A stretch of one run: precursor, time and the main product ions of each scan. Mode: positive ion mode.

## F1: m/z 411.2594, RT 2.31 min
# +++ (above 25% of base peak)
411.2587
# ++ (5-25%)
55.0119; 69.0695; 79.0539; 87.0420; 105.0661; 133.0650; 172.1048; 173.1359; 186.1327

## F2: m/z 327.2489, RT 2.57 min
# +++ (above 25% of base peak)
198.1145; 282.2285

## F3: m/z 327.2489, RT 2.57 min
# +++ (above 25% of base peak)
327.2536
# ++ (5-25%)
83.0553; 86.0994; 192.1003; 283.1472
# + (below 5%)
95.0910; 161.0541

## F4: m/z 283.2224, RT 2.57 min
# +++ (above 25% of base peak)
57.0384; 57.0725; 71.0872; 89.0633; 109.1044; 211.2154; 230.2303
# ++ (5-25%)
69.0723; 99.1237; 111.1258

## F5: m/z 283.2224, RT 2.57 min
# +++ (above 25% of base peak)
57.0365; 57.0734; 71.0908
# ++ (5-25%)
69.0737; 85.1050; 89.0632; 117.0960; 123.1185; 139.1124; 166.0860

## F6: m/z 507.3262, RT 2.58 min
# +++ (above 25% of base peak)
507.3334
# ++ (5-25%)
109.0311
# + (below 5%)
57.0360; 89.0633; 105.0709; 128.1099; 161.1190; 184.0561; 185.1358; 471.2803

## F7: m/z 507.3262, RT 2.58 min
# +++ (above 25% of base peak)
57.0381; 83.0529; 87.0524; 89.0628; 133.0955; 253.2708; 360.3297
# ++ (5-25%)
326.9646; 445.2680; 447.2493

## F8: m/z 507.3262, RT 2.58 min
# +++ (above 25% of base peak)
85.1039; 507.3336
# ++ (5-25%)
68.0278; 83.0197; 112.0513; 132.0497; 213.1102; 232.1459; 422.2149; 453.2221

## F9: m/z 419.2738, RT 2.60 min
# +++ (above 25% of base peak)
419.2719
# ++ (5-25%)
85.0965; 87.0404; 125.1251; 239.1406; 240.1429; 374.1101
# + (below 5%)
89.0551; 133.0821; 139.0332

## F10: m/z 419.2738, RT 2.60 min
# +++ (above 25% of base peak)
419.2730
# ++ (5-25%)
71.0831; 82.0651; 89.0567; 100.0426; 181.1035; 240.1470; 293.1286; 402.2983; 404.3104

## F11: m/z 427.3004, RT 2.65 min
# +++ (above 25% of base peak)
427.3034
# + (below 5%)
147.0624; 340.2916; 415.0379

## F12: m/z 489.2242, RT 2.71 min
# +++ (above 25% of base peak)
74.0578; 105.0691; 111.0601; 234.1173; 489.2184
# ++ (5-25%)
111.0453; 129.0904; 197.0732; 264.0803; 265.1172

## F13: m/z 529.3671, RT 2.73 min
# +++ (above 25% of base peak)
529.3734
# ++ (5-25%)
382.2648
# + (below 5%)
60.0552; 71.0856; 81.0311; 198.0856; 232.1016; 261.2180; 331.2568; 440.1740

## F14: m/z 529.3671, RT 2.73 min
# +++ (above 25% of base peak)
529.3685
# ++ (5-25%)
102.0651; 252.1557
# + (below 5%)
82.0310; 129.0889; 133.0827; 154.0916; 197.0854; 493.3266; 496.3000

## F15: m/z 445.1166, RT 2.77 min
# +++ (above 25% of base peak)
57.0680; 64.9783; 73.0463; 147.0613; 148.0642; 154.0012; 341.0112; 342.0159; 343.0146
# ++ (5-25%)
149.0646

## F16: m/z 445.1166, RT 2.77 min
# +++ (above 25% of base peak)
57.0681; 73.0465; 109.0987; 124.0437; 135.1161; 136.0334; 147.0687; 149.0391; 207.0314
# ++ (5-25%)
239.8138

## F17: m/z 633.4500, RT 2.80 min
# +++ (above 25% of base peak)
633.4491
# ++ (5-25%)
265.0148; 328.1921; 568.2806; 617.5495

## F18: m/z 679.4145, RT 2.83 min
# +++ (above 25% of base peak)
105.0697; 109.1006; 184.0771; 197.0793; 207.1415; 249.1776; 323.2173; 347.2198; 663.4426; 679.4076

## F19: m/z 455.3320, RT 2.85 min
# +++ (above 25% of base peak)
455.3347
# + (below 5%)
455.4695

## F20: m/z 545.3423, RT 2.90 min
# +++ (above 25% of base peak)
137.0568; 545.3431
# ++ (5-25%)
233.0768; 272.0645; 302.1756; 320.0862; 425.2839; 431.3448; 474.2432
# + (below 5%)
159.0231

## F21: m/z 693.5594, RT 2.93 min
# +++ (above 25% of base peak)
693.5652
# + (below 5%)
222.0182

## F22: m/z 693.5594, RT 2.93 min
# +++ (above 25% of base peak)
693.5639
# + (below 5%)
89.0579; 327.2825; 437.3239; 505.2136; 545.3375; 619.4499; 655.4397; 661.2741

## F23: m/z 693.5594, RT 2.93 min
# +++ (above 25% of base peak)
693.5648
# + (below 5%)
117.0869; 133.1063; 173.0765; 189.0690; 221.1081; 292.1360; 415.2432; 506.0467; 544.2833

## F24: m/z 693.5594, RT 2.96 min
# +++ (above 25% of base peak)
693.5622
# + (below 5%)
195.0603; 202.0274; 275.1634; 305.2144; 425.1765; 465.2791; 573.3604; 587.4388; 689.4384

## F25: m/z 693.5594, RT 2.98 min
# +++ (above 25% of base peak)
693.5641
# + (below 5%)
610.1819

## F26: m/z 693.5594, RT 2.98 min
# +++ (above 25% of base peak)
693.5613
# + (below 5%)
165.1600; 251.1293; 326.3018; 331.2180; 400.1671; 453.2825; 600.0945; 689.4591; 690.2018

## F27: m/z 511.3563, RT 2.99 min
# +++ (above 25% of base peak)
511.3604
# ++ (5-25%)
298.2079
# + (below 5%)
295.2294; 306.2640; 360.2653; 370.2619; 382.2354; 387.2344; 455.1932; 463.3436

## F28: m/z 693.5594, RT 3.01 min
# +++ (above 25% of base peak)
693.5638
# + (below 5%)
150.0529; 293.1427; 473.2995; 559.4307; 648.9861; 653.5311; 661.4308; 676.4542

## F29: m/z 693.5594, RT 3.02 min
# +++ (above 25% of base peak)
693.5616
# ++ (5-25%)
87.0417; 311.2879; 533.3500
# + (below 5%)
73.0624; 134.0851; 310.2279; 381.2812; 483.3091; 606.6515

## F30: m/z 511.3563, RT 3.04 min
# +++ (above 25% of base peak)
511.3626
# ++ (5-25%)
89.0592; 186.0447; 239.1250; 309.0109; 389.0946; 396.2815; 433.2643; 473.3926; 482.3126

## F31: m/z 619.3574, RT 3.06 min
# +++ (above 25% of base peak)
619.3611
# + (below 5%)
105.0694; 247.9178; 249.1171; 251.1181; 391.1438; 392.1450; 439.2742; 500.3044; 552.4168

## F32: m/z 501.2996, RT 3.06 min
# +++ (above 25% of base peak)
501.3019
# + (below 5%)
209.1098; 230.1240; 347.2935; 445.3498

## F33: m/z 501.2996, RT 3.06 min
# +++ (above 25% of base peak)
501.3040
# + (below 5%)
165.0861; 213.0867; 238.1192; 389.4206; 445.3550; 485.3304; 485.4425

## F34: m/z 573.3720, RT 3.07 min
# +++ (above 25% of base peak)
573.3710
# + (below 5%)
207.0954; 259.9914; 415.0329; 432.1778; 570.1862; 570.3021; 571.7967

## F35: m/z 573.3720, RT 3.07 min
# +++ (above 25% of base peak)
573.3766
# + (below 5%)
66.9208; 154.1979; 265.1734; 279.2275; 363.2082; 463.2453; 483.3064

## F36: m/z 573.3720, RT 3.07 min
# +++ (above 25% of base peak)
72.0144; 149.1316; 169.0444; 185.1074; 265.0837; 272.1204; 333.2921; 533.3726
# ++ (5-25%)
317.1782; 328.2656

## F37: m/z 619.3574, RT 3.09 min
# +++ (above 25% of base peak)
619.3603
# ++ (5-25%)
60.0418; 144.0991; 328.0854; 433.3361; 447.2824; 612.9439; 612.9813; 613.9549
# + (below 5%)
573.3692

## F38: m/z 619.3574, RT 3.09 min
# +++ (above 25% of base peak)
619.3566
# ++ (5-25%)
89.0560; 316.1033; 343.2631; 363.2820; 391.2104; 392.2115; 480.3468; 489.2995; 553.4352

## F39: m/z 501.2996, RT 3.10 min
# +++ (above 25% of base peak)
113.0566; 501.2998
# ++ (5-25%)
148.0354; 245.0838; 445.3666; 457.3329; 489.0552

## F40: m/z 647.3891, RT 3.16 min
# +++ (above 25% of base peak)
647.3944
# + (below 5%)
111.0432; 644.7438

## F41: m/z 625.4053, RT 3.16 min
# +++ (above 25% of base peak)
105.0694; 625.4084
# ++ (5-25%)
106.0718; 520.3420

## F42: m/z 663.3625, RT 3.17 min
# +++ (above 25% of base peak)
663.3683
# + (below 5%)
119.0826; 241.7334; 371.2754; 425.2463; 505.3617; 526.4243; 551.3364; 607.3796; 607.4160

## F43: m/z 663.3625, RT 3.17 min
# +++ (above 25% of base peak)
663.3633
# + (below 5%)
105.0691; 185.1535; 257.0928; 426.2495; 437.0290; 496.2585; 551.3151; 607.3875; 647.5067

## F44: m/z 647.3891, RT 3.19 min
# +++ (above 25% of base peak)
647.3908
# + (below 5%)
184.8056; 391.1969; 480.2626; 544.5623; 630.6181

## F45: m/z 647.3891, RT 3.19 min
# +++ (above 25% of base peak)
647.3892
# ++ (5-25%)
391.2063
# + (below 5%)
117.0900; 140.0677; 193.0931; 229.0780; 461.6612; 619.6116

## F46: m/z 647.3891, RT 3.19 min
# +++ (above 25% of base peak)
647.3965
# ++ (5-25%)
57.0711; 129.0560; 275.0833; 386.3297
# + (below 5%)
176.9746; 201.0369; 291.1526; 317.1719; 438.3164

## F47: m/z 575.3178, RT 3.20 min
# +++ (above 25% of base peak)
575.3198
# + (below 5%)
171.1447; 277.1743; 300.0501; 326.3057; 374.9877; 418.8762; 571.8049

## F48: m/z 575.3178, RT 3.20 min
# +++ (above 25% of base peak)
575.3193
# + (below 5%)
83.0833; 442.3212; 472.3320; 498.4279; 520.3603; 533.7773; 543.3851; 571.8546

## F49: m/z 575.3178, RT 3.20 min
# +++ (above 25% of base peak)
55.0154; 71.0854; 123.1130; 575.3202
# ++ (5-25%)
208.0271; 233.1066; 255.1449; 440.3236; 529.4564

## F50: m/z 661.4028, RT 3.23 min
# +++ (above 25% of base peak)
661.4016
# ++ (5-25%)
180.0937; 352.3139; 607.4004; 619.4377
# + (below 5%)
551.3463; 555.3637

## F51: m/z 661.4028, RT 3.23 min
# +++ (above 25% of base peak)
59.0522; 150.1044; 661.3975
# ++ (5-25%)
407.1820; 549.3663; 551.3131; 607.3920
# + (below 5%)
474.3782

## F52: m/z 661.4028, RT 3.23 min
# +++ (above 25% of base peak)
132.0749; 221.1189; 355.3688; 407.2665; 435.2239; 495.2603; 661.4092
# ++ (5-25%)
323.1801; 327.2898; 371.2353

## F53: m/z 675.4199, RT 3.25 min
# +++ (above 25% of base peak)
675.4246

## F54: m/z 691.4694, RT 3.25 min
# +++ (above 25% of base peak)
435.2329; 691.4735
# ++ (5-25%)
239.8986; 435.5124; 436.2354; 453.2380; 469.8105; 648.4218; 659.4214; 676.1990

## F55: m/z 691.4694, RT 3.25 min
# +++ (above 25% of base peak)
70.0736; 171.1323; 435.2369; 436.2364
# ++ (5-25%)
111.0430; 302.9929; 338.1826; 346.1455; 453.2376; 453.2656

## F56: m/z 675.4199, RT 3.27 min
# +++ (above 25% of base peak)
675.4260
# + (below 5%)
675.5264; 675.6072

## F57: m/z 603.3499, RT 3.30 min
# +++ (above 25% of base peak)
603.3542
# + (below 5%)
307.2753; 435.4186; 468.9946; 537.9100; 589.4353; 600.0094; 600.2381; 601.2296

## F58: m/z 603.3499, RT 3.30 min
# +++ (above 25% of base peak)
603.3546
# + (below 5%)
274.1785; 444.2001; 601.4501

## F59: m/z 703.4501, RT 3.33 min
# +++ (above 25% of base peak)
703.4536
# + (below 5%)
541.3406

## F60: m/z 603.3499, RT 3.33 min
# +++ (above 25% of base peak)
603.3548
# + (below 5%)
469.9159; 563.4438; 600.8665; 601.8234

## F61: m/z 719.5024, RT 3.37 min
# +++ (above 25% of base peak)
719.5070
# ++ (5-25%)
435.2342
# + (below 5%)
277.1765; 436.2328; 658.4721

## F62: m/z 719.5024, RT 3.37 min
# +++ (above 25% of base peak)
435.2342; 719.5071
# ++ (5-25%)
436.2363

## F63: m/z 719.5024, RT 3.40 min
# +++ (above 25% of base peak)
719.5074
# ++ (5-25%)
298.7424; 435.2366
# + (below 5%)
59.0469; 435.4937; 436.2293; 504.4600; 587.4149; 703.6570; 714.0319

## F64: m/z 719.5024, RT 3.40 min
# +++ (above 25% of base peak)
435.2343; 719.5050
# ++ (5-25%)
436.2361; 437.2537
# + (below 5%)
71.0824; 409.3047; 436.2982; 456.1822

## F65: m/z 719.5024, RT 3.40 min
# +++ (above 25% of base peak)
435.2359; 436.2360
# ++ (5-25%)
89.0594; 131.0469; 437.2372

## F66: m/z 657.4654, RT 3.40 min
# +++ (above 25% of base peak)
657.4695
# + (below 5%)
320.6839; 341.3107; 654.9805

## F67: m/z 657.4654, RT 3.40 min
# +++ (above 25% of base peak)
657.4688
# + (below 5%)
317.1670; 318.1723; 341.3044; 601.4005

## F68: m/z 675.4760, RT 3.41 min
# +++ (above 25% of base peak)
675.4799
# ++ (5-25%)
391.2096; 589.7128
# + (below 5%)
71.0821; 392.9908; 406.0039; 437.2823; 563.4190; 565.3007; 644.7203

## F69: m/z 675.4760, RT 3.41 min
# +++ (above 25% of base peak)
391.2062; 675.4794
# ++ (5-25%)
87.0983; 310.1736; 335.9919; 392.2163; 409.2301
# + (below 5%)
350.1904; 474.0388; 621.3946

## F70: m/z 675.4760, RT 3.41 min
# +++ (above 25% of base peak)
391.2075
# ++ (5-25%)
107.0452; 177.1127; 274.1858; 392.2139; 393.2161; 411.2285; 491.2527; 511.2736
# + (below 5%)
193.1182

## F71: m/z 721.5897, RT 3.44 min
# +++ (above 25% of base peak)
721.5952
# + (below 5%)
60.0796

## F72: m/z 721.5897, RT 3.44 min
# +++ (above 25% of base peak)
721.5979
# + (below 5%)
117.0889; 323.2308; 359.2617

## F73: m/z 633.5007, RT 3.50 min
# +++ (above 25% of base peak)
633.5054
# + (below 5%)
177.0726; 314.7401; 367.3551; 476.3084; 566.8848; 615.5065; 626.4922; 628.9879; 630.4456

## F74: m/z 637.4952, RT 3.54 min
# +++ (above 25% of base peak)
637.4988
# + (below 5%)
157.1219; 195.0184; 197.1858; 214.1669; 293.1952; 379.7881; 461.6508; 496.4384; 599.7258

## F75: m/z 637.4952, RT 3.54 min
# +++ (above 25% of base peak)
637.4987
# ++ (5-25%)
71.0870; 121.0963; 281.0455; 283.2695
# + (below 5%)
177.0718; 200.1136; 272.1259; 348.1682; 603.4872

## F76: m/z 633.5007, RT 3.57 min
# +++ (above 25% of base peak)
633.5025
# ++ (5-25%)
283.2599
# + (below 5%)
89.0594; 99.1140; 222.0563; 351.3046; 379.3082; 459.3598; 588.4539; 617.5241

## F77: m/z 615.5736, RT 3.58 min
# +++ (above 25% of base peak)
615.5787
# + (below 5%)
95.0832; 117.0954; 203.1226; 331.1941; 332.1877; 396.9405; 414.9731; 551.4688; 598.5175

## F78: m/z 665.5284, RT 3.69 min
# +++ (above 25% of base peak)
665.5325
# + (below 5%)
200.1216; 297.2893; 320.2603; 389.7624

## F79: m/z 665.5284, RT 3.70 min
# +++ (above 25% of base peak)
665.5305
# + (below 5%)
57.0313; 60.0541; 60.0791; 73.0461; 293.1412; 311.2818; 364.3586; 459.3691; 499.4491

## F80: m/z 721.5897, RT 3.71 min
# +++ (above 25% of base peak)
721.5916
# + (below 5%)
86.0917; 97.0995; 387.2927; 477.3120; 517.9869; 595.4608; 705.4734; 716.0100; 718.9644

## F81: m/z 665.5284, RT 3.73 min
# +++ (above 25% of base peak)
665.5338
# + (below 5%)
56.0540; 57.0691; 498.8772; 609.3941; 649.6807

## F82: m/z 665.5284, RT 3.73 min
# +++ (above 25% of base peak)
665.5324
# + (below 5%)
104.1367; 283.2596; 410.2877; 439.2172; 440.2180; 441.2054; 496.2693; 497.2750; 553.3439

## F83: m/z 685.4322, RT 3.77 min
# +++ (above 25% of base peak)
685.4373
# + (below 5%)
659.5017

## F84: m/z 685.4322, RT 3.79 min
# +++ (above 25% of base peak)
685.4379
# + (below 5%)
685.6060

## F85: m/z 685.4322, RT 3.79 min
# +++ (above 25% of base peak)
685.4360
# + (below 5%)
674.9421

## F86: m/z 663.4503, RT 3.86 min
# +++ (above 25% of base peak)
439.2000; 440.2057; 495.2652; 496.2644
# ++ (5-25%)
57.0705; 327.0731; 383.1374; 497.2595; 551.3271
# + (below 5%)
384.1624

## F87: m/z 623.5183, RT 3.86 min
# +++ (above 25% of base peak)
623.5184
# ++ (5-25%)
262.1884
# + (below 5%)
511.2527; 512.2332; 552.0528; 567.2928; 568.3118; 621.7676

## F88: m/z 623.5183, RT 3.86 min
# +++ (above 25% of base peak)
623.5214
# ++ (5-25%)
57.0678; 58.0677; 157.1247; 365.3166; 511.2377; 512.2366; 567.2941
# + (below 5%)
480.5869; 513.2653

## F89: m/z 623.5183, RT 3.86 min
# +++ (above 25% of base peak)
623.5239
# ++ (5-25%)
455.3242; 490.4917
# + (below 5%)
109.1024; 281.1010; 369.2914; 399.1638; 400.1877; 456.2031

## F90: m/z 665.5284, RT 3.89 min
# +++ (above 25% of base peak)
665.5325
# + (below 5%)
497.2604; 553.3223; 610.3922

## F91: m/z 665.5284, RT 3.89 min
# +++ (above 25% of base peak)
665.5309
# + (below 5%)
57.0669; 211.2064; 385.1505; 440.1944; 441.2115; 442.2209; 496.2684; 497.2579; 497.2948

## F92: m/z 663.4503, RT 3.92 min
# +++ (above 25% of base peak)
57.0705; 439.2028; 495.2642; 496.2665
# ++ (5-25%)
327.0725; 383.1383; 440.1992; 551.3286; 552.3284
# + (below 5%)
384.1399

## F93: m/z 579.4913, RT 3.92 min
# +++ (above 25% of base peak)
579.4894
# + (below 5%)
282.2759; 283.0491; 537.5220

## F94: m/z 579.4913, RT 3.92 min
# +++ (above 25% of base peak)
579.4927
# ++ (5-25%)
291.2009; 365.0786
# + (below 5%)
199.1125; 226.9545

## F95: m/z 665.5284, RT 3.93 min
# +++ (above 25% of base peak)
665.5320
# + (below 5%)
83.0856; 198.9871; 226.9462; 551.3215; 553.3414; 608.3721; 609.3976; 612.2161

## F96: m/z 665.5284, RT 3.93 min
# +++ (above 25% of base peak)
665.5284
# ++ (5-25%)
498.2783
# + (below 5%)
73.0265; 130.1625; 328.0716; 441.2063; 496.2789; 496.3002; 497.2693; 553.3519

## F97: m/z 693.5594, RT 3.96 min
# +++ (above 25% of base peak)
693.5639
# + (below 5%)
87.0954; 102.1259; 591.1498

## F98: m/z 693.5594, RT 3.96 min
# +++ (above 25% of base peak)
693.5630
# + (below 5%)
81.0303; 200.0334; 426.7908; 453.4522; 623.2989; 661.2282; 689.4213; 689.9842

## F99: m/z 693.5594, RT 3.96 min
# +++ (above 25% of base peak)
693.5621
# + (below 5%)
85.1038; 89.0620; 97.0986; 284.8067; 309.2782; 409.2856; 438.3169; 527.4930; 667.1311

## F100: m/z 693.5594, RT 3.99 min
# +++ (above 25% of base peak)
693.5606
# ++ (5-25%)
158.0551; 160.0350
# + (below 5%)
235.1296; 313.2105; 559.5135

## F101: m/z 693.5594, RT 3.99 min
# +++ (above 25% of base peak)
160.0382; 693.5628
# ++ (5-25%)
101.0949; 161.0316; 303.9628; 470.7897; 472.7694; 625.7095; 671.7428; 687.7535

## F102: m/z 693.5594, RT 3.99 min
# +++ (above 25% of base peak)
160.0350; 693.5554
# ++ (5-25%)
116.0411; 178.1270; 301.1776; 321.0084; 355.0666; 537.2692; 559.5277; 607.3345

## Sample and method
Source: Antarctic bacteria
Acquired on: Agilent QTOF
Study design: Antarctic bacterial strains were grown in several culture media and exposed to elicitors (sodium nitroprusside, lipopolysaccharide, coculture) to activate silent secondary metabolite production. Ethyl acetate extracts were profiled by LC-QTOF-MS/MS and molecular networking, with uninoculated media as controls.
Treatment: sodium nitroprusside (SNP)
Study: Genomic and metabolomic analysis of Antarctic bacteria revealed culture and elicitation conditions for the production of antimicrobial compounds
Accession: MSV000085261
